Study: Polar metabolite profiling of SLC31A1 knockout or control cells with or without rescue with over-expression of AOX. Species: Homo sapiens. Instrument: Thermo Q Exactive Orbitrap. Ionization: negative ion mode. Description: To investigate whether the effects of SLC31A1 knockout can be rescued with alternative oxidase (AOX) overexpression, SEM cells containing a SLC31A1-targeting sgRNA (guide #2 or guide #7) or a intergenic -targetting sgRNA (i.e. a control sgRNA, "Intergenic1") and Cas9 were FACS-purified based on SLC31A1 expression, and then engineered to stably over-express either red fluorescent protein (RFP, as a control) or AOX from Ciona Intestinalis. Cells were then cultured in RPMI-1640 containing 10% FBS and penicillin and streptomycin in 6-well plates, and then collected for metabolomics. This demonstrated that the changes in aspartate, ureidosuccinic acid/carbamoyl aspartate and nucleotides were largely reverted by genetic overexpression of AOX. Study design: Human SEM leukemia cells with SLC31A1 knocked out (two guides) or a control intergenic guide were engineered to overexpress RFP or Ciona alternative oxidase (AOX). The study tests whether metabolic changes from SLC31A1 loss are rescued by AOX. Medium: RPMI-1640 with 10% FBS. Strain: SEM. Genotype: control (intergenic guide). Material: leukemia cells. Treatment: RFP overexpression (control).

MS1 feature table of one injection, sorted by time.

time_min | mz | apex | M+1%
17.88 | 655.292 | 1.3e5 | -
17.88 | 246.981 | 1.2e5 | -
17.88 | 400.651 | 8.5e4 | -
17.89 | 897.710 | 1.5e6 | -
17.89 | 877.714 | 1.3e6 | -
17.89 | 277.925 | 1.2e6 | -
17.89 | 190.955 | 1.2e6 | -
17.89 | 789.409 | 9.6e5 | -
17.89 | 480.853 | 9.4e5 | 8
17.89 | 465.856 | 9.0e5 | 11
17.89 | 767.419 | 7.5e5 | -
17.89 | 522.864 | 7.5e5 | -
17.89 | 666.283 | 7.4e5 | 68
17.89 | 683.445 | 7.1e5 | -
17.89 | 124.002 | 7.1e5 | -
17.89 | 950.694 | 6.8e5 | -
17.89 | 402.885 | 6.6e5 | -
17.89 | 860.054 | 6.3e5 | -
17.89 | 633.298 | 6.2e5 | -
17.89 | 343.897 | 6.0e5 | -
17.89 | 653.799 | 5.8e5 | -
17.89 | 970.690 | 5.2e5 | -
17.89 | 873.385 | 5.1e5 | -
17.89 | 237.932 | 5.0e5 | -
17.89 | 244.963 | 4.6e5 | -
17.89 | 185.976 | 4.4e5 | -
17.89 | 866.725 | 3.6e5 | -
17.89 | 707.774 | 3.5e5 | -
17.89 | 754.423 | 3.5e5 | -
17.89 | 706.784 | 3.1e5 | -
17.89 | 580.314 | 2.9e5 | 63
17.89 | 628.831 | 2.5e5 | -
17.89 | 779.764 | 2.5e5 | -
17.89 | 683.779 | 1.9e5 | -
17.89 | 138.999 | 1.8e5 | -
17.89 | 555.827 | 1.7e5 | -
17.89 | 70.313 | 1.6e5 | -
17.89 | 116.963 | 1.6e5 | -
17.89 | 354.860 | 1.5e5 | -
17.89 | 387.879 | 1.4e5 | -
17.89 | 498.819 | 1.4e5 | -
17.89 | 100.219 | 1.2e5 | -
17.89 | 246.943 | 1.1e5 | -
17.89 | 361.896 | 1.0e5 | -
17.89 | 83.726 | 9.3e4 | -
17.91 | 243.979 | 4.0e5 | -
17.91 | 645.293 | 1.5e5 | -
17.91 | 600.818 | 1.3e5 | -
17.91 | 661.779 | 7.3e4 | -
17.91 | 164.978 | 1.1e6 | -
17.91 | 312.915 | 1.1e6 | -
17.91 | 164.964 | 9.1e5 | -
17.91 | 864.725 | 8.9e5 | -
17.91 | 375.923 | 5.9e5 | -
17.91 | 408.884 | 4.6e5 | -
17.91 | 825.232 | 4.3e5 | -
17.91 | 505.849 | 4.3e5 | -
17.91 | 895.374 | 4.3e5 | -
17.91 | 99.006 | 3.2e5 | -
17.91 | 726.780 | 2.9e5 | -
17.91 | 489.854 | 2.7e5 | -
17.91 | 620.816 | 2.6e5 | -
17.91 | 188.931 | 2.3e5 | -
17.91 | 288.888 | 2.0e5 | -
17.91 | 229.024 | 2.0e5 | -
17.91 | 694.804 | 2.0e5 | -
17.91 | 832.745 | 1.7e5 | -
17.91 | 297.915 | 1.7e5 | -
17.91 | 228.837 | 1.5e5 | -
17.91 | 654.303 | 1.3e5 | -
17.91 | 951.196 | 1.3e5 | -
17.91 | 441.895 | 1.3e5 | -
17.91 | 335.060 | 1.2e5 | -
17.91 | 93.861 | 7.9e4 | -
17.91 | 614.305 | 7.4e4 | -
17.91 | 469.855 | 7.0e4 | -
17.94 | 163.964 | 9.7e5 | -
17.94 | 732.095 | 6.8e5 | -
17.94 | 147.963 | 5.7e5 | -
17.94 | 588.837 | 5.6e5 | -
17.94 | 228.923 | 5.0e5 | -
17.94 | 838.399 | 3.0e5 | -
17.94 | 567.832 | 2.6e5 | -
17.94 | 315.402 | 2.5e5 | -
17.94 | 860.721 | 2.3e5 | -
17.94 | 767.753 | 2.3e5 | -
17.94 | 230.948 | 2.3e5 | -
17.94 | 719.100 | 1.8e5 | -
17.94 | 211.953 | 1.7e5 | -
17.94 | 227.022 | 1.7e5 | -
17.94 | 648.121 | 1.3e5 | -
17.94 | 285.990 | 1.2e5 | -
17.94 | 305.920 | 1.2e5 | -
17.94 | 527.831 | 1.0e5 | -
17.94 | 83.014 | 9.1e4 | -
17.94 | 230.927 | 8.7e4 | -
17.94 | 392.939 | 7.3e4 | -
17.94 | 284.958 | 6.7e4 | -
17.96 | 613.302 | 6.1e5 | -
17.96 | 686.282 | 5.7e5 | 68
